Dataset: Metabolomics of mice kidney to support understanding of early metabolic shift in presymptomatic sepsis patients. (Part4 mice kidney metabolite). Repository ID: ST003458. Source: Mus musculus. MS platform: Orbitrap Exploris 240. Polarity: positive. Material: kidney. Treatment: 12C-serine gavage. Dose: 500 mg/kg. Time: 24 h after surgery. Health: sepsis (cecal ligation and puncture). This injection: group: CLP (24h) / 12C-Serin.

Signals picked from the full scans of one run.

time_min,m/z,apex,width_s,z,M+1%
5.50,252.159,6.7e5,5,1,13
5.50,310.140,6.5e5,3,-,-
5.50,393.225,6.4e5,3,-,-
5.50,401.287,5.1e5,3,-,-
5.50,286.140,4.0e5,3,-,-
5.50,451.267,3.3e5,3,-,-
5.50,120.044,2.6e5,3,-,-
5.50,591.305,2.5e5,3,-,-
5.51,219.134,1.9e6,3,-,-
5.51,288.192,1.4e6,3,-,-
5.51,354.115,5.5e5,3,-,-
5.51,434.280,5.3e5,3,2,57
5.51,290.171,5.2e5,5,-,-
5.51,433.752,4.8e5,3,2,40
5.51,325.148,4.7e5,3,-,-
5.51,133.061,4.2e5,3,-,-
5.51,199.144,4.1e5,3,-,-
5.51,304.150,3.2e5,3,-,-
5.51,296.122,3.2e5,3,-,-
5.51,662.697,2.7e5,3,3,136
5.51,389.690,2.7e5,3,-,-
5.51,528.297,2.4e5,3,-,-
5.52,157.110,1.7e6,3,1,10
5.52,574.313,1.5e6,3,-,-
5.52,274.061,1.0e6,3,-,-
5.52,265.080,9.2e5,3,-,-
5.52,401.185,8.4e5,3,-,-
5.52,387.272,7.9e5,3,-,-
5.52,156.104,7.5e5,3,-,-
5.52,126.118,7.4e5,3,-,-
5.52,303.166,6.9e5,5,-,-
5.52,347.266,6.8e5,3,-,-
5.52,137.087,6.7e5,3,-,-
5.52,402.271,4.9e5,6,-,-
5.52,456.293,4.3e5,3,-,-
5.52,573.306,4.2e5,3,-,-
5.52,175.134,3.9e5,2,-,-
5.52,138.093,3.8e5,3,-,-
5.52,370.208,3.5e5,3,-,-
5.52,109.092,3.2e5,3,-,-
